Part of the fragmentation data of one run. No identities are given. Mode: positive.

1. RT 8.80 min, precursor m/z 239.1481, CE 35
# STRONG [over 20%]
58.0649	110.0345	123.9721	144.0391	151.0487	220.9657

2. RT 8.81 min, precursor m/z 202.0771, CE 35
# STRONG [over 20%]
202.0770
# MEDIUM [5 to 20%]
144.1014
# WEAK [up to 5%]
62.0664	62.9366	116.8801	121.0139

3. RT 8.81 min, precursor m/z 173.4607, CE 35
# STRONG [over 20%]
58.1280	58.3408	60.9976	66.6170	78.4950	80.1234	81.4552	91.0857	141.6331	147.3327	147.3413	147.3493	147.3583	147.3675	147.3747	147.3850	147.4092	158.0391	173.4590

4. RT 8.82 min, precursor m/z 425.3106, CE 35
# STRONG [over 20%]
69.4951	73.4614	79.3893	86.4216	87.1834	90.9759	92.4513	96.4419	97.3208	97.5743	101.9106	159.6521	173.4636	221.0467

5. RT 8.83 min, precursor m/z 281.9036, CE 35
# STRONG [over 20%]
90.9761	157.0578	169.0698	207.2241

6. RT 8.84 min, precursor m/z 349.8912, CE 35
# STRONG [over 20%]
90.9762
# MEDIUM [5 to 20%]
66.9469	74.0661	119.1395	151.0958	238.0286	265.3212	330.7154

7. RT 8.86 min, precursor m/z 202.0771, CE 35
# STRONG [over 20%]
202.0770
# MEDIUM [5 to 20%]
144.1012
# WEAK [up to 5%]
56.9591	91.0974	131.0475

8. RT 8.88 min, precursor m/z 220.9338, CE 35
# STRONG [over 20%]
61.0810	90.9762	130.8928	142.0247	181.2225

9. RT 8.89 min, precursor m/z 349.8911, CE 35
# STRONG [over 20%]
90.9761
# MEDIUM [5 to 20%]
89.0592	92.0883	112.8650	184.0979	210.9766	280.8544	281.9040

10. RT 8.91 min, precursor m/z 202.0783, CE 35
# STRONG [over 20%]
202.0768
# WEAK [up to 5%]
96.1111	102.0908	134.9182

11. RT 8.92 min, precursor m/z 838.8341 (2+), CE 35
# STRONG [over 20%]
158.9635	226.9508	362.9255	430.9126	498.8997
# MEDIUM [5 to 20%]
173.4596	294.9377	566.8858	634.8732
# WEAK [up to 5%]
702.8616	770.8466

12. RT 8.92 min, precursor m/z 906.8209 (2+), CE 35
# STRONG [over 20%]
158.9634	226.9507	362.9254	430.9125	498.8996	566.8860
# MEDIUM [5 to 20%]
173.4563	294.9374	634.8726	702.8603
# WEAK [up to 5%]
173.4657	770.8460	838.8331

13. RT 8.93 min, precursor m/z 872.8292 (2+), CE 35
# STRONG [over 20%]
158.9632	173.4600	226.9506	362.9254	430.9128
# MEDIUM [5 to 20%]
294.9380	498.9005	566.8869	634.8731	702.8623	770.8497	838.8352	906.8226
# WEAK [up to 5%]
242.6738	278.6343	301.3571	304.9630	340.0154	431.9168	953.3524	974.8102

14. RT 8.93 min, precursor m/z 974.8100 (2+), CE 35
# STRONG [over 20%]
158.9633	226.9504	362.9251	430.9121	498.8992	566.8853
# MEDIUM [5 to 20%]
173.4634	294.9376	634.8728	702.8595	770.8455	838.8313	906.8183
# WEAK [up to 5%]
173.4537	974.8060	1110.7830

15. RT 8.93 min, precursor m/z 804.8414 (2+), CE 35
# STRONG [over 20%]
158.9633	173.4627	226.9506	362.9257	430.9127
# MEDIUM [5 to 20%]
173.4531	294.9378	498.9003	566.8863	634.8745	702.8627	770.8466
# WEAK [up to 5%]
141.5019	148.6036	152.0574	204.1332	219.3238	240.6652	277.8536	297.6024	308.9811	310.4354	359.8278	406.4852	418.3336	538.1934	595.8630	838.8358	1008.4793

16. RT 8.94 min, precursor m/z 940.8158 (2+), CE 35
# STRONG [over 20%]
158.9633	226.9506	362.9255	430.9129
# MEDIUM [5 to 20%]
294.9371	498.9001	566.8864	634.8742	702.8610	770.8490	838.8357	906.8230	974.8100
# WEAK [up to 5%]
173.4621	364.5778	431.9167	771.8524	838.0919	1042.7947	1842.4435

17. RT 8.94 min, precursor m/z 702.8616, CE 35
# STRONG [over 20%]
90.9762	158.9634	226.9506	362.9254	430.9123
# MEDIUM [5 to 20%]
294.9377

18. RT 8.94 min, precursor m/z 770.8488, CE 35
# STRONG [over 20%]
90.9762	158.9633	226.9505	362.9251	430.9121
# MEDIUM [5 to 20%]
294.9376	498.8995
# WEAK [up to 5%]
566.8854

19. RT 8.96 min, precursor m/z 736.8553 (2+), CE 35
# STRONG [over 20%]
158.9633	226.9506	362.9257	430.9128
# MEDIUM [5 to 20%]
498.9001	566.8869	634.8740	702.8602
# WEAK [up to 5%]
147.3271	147.3343	147.3447	147.3545	147.3640	147.3730	173.4560	173.4631	202.6629	249.0110	328.4340	429.7075	458.2667	461.2202	502.0554	560.7148	672.7465	770.8433	826.9241	1425.6094

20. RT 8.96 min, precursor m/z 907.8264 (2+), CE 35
# STRONG [over 20%]
158.9632	226.9506	227.9539	362.9256	430.9129	431.9161
# MEDIUM [5 to 20%]
173.4633	363.9291	498.9004	499.9034	566.8864	567.8903	634.8734	635.8795
# WEAK [up to 5%]
147.3346	147.3436	147.3516	147.3602	147.3687	147.3776	159.9665	173.4559	206.7664	223.8240	244.0793	244.9822	246.6648	271.5076	364.9314	698.2657	703.8632	770.8508	1083.5897	1391.4225	1650.9799

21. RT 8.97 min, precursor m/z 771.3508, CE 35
# STRONG [over 20%]
90.9761	158.9633	226.9505	362.9252	430.9124
# WEAK [up to 5%]
227.9540	294.9377	363.9283	431.9159	498.8997	566.8865	634.8750

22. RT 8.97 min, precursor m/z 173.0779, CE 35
# STRONG [over 20%]
64.5283	91.0935	122.1577	147.3462	147.3550	147.3640	147.3734	147.3814	173.0777

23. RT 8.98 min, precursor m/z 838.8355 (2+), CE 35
# STRONG [over 20%]
158.9633	226.9505	362.9253	430.9123	498.8994
# MEDIUM [5 to 20%]
566.8859	634.8731	702.8599
# WEAK [up to 5%]
173.4614	294.9377	770.8468	838.8322

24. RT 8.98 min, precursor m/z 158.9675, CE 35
# STRONG [over 20%]
90.9761
# WEAK [up to 5%]
62.9814

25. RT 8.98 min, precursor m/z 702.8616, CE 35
# STRONG [over 20%]
90.9768	158.9647	226.9524	228.9566	432.9197
# MEDIUM [5 to 20%]
89.0598	294.1663	362.9270	530.2321	609.6946	629.5904

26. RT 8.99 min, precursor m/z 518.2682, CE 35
# STRONG [over 20%]
518.2687
# MEDIUM [5 to 20%]
156.8759	175.8091	191.1044	251.9662	284.2116	332.9121	350.9214	493.3369	507.1922

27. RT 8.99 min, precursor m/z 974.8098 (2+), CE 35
# STRONG [over 20%]
158.9633	226.9505	362.9252	430.9123	498.8993	566.8855
# MEDIUM [5 to 20%]
173.4611	294.9377	634.8731	702.8600	770.8464	838.8329
# WEAK [up to 5%]
906.8178	974.8065	1042.7926

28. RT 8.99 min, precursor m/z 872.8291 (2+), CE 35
# STRONG [over 20%]
158.9633	226.9506	362.9256	430.9130
# MEDIUM [5 to 20%]
294.9380	498.9001	566.8868	634.8743	702.8606	770.8487	838.8374	906.8230
# WEAK [up to 5%]
147.3474	147.3554	147.3638	363.9293

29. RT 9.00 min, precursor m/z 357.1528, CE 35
# STRONG [over 20%]
90.9762	137.0372	220.9329	329.0530	357.1526

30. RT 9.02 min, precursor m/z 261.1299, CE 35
# STRONG [over 20%]
261.1299
# MEDIUM [5 to 20%]
65.9591	90.9123	136.0963	246.0502

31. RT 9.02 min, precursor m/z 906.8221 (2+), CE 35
# STRONG [over 20%]
158.9634	226.9506	362.9253	430.9124	498.8995
# MEDIUM [5 to 20%]
173.4606	294.9376	566.8857	634.8735	702.8601
# WEAK [up to 5%]
770.8479	838.8332	906.8212

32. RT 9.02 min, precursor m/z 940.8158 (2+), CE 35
# STRONG [over 20%]
158.9633	226.9506	362.9257	430.9127	498.8998	566.8868
# MEDIUM [5 to 20%]
173.4610	294.9370	634.8731	702.8619	770.8470	838.8354	906.8204	974.8099	1110.7800
# WEAK [up to 5%]
153.0516	154.8665	156.7989	161.6955	214.2516	305.1479	345.8040	613.8092	653.0831	709.5452	871.4485	982.8857	1658.8781

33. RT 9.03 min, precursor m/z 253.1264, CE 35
# STRONG [over 20%]
56.0036	98.9836	166.0324	184.8883	253.1263

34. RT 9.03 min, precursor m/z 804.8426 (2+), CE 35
# STRONG [over 20%]
158.9633	173.4582	226.9506	362.9254	430.9123	702.8629
# MEDIUM [5 to 20%]
185.9701	240.2594	252.5356	266.4561	328.6779	495.9179	498.8996	552.6466	554.2961	566.8842	590.7770	634.8723	736.0955	752.2004	770.8487	838.8409	957.8603	1332.0811	1435.9502
# WEAK [up to 5%]
144.3273	176.8773	177.2884

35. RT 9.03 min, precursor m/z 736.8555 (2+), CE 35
# STRONG [over 20%]
158.9632	226.9505	362.9256	430.9125
# MEDIUM [5 to 20%]
126.7967	144.3266	147.9760	161.7506	165.9476	173.4569	173.4636	176.3454	276.5204	293.2665	300.6861	304.2891	360.9264	370.5517	532.0146	566.8863	634.8749	816.5920	964.2333

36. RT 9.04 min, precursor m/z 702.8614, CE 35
# STRONG [over 20%]
90.9763	158.9634	226.9507	362.9255
# MEDIUM [5 to 20%]
294.9379	430.9124

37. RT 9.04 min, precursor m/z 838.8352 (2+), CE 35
# STRONG [over 20%]
158.9634	226.9507	362.9254	430.9126
# MEDIUM [5 to 20%]
173.4618	294.9380	498.9000	566.8859
# WEAK [up to 5%]
634.8738	702.8615

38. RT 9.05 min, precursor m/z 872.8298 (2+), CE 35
# STRONG [over 20%]
173.4549	173.4646
# MEDIUM [5 to 20%]
182.9884	194.4815	250.2670	276.9789	313.9810	362.9257	486.7847	553.8806	611.5848	1237.6467

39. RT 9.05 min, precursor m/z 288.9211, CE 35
# STRONG [over 20%]
57.0696	90.9761	171.1374
# MEDIUM [5 to 20%]
156.0243

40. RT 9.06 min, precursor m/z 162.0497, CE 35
# STRONG [over 20%]
57.9926	60.0806	113.8787	128.9453	162.0490

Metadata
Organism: Homo sapiens
Instrument: Obitrap ID-X Tribrid
Sample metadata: material: tibial bone; method: HILIC, positive ESI, metabolomics; clinical group: deceased body donor; decomposition stage: Skeletonised; time: 872 days post-mortem
Study: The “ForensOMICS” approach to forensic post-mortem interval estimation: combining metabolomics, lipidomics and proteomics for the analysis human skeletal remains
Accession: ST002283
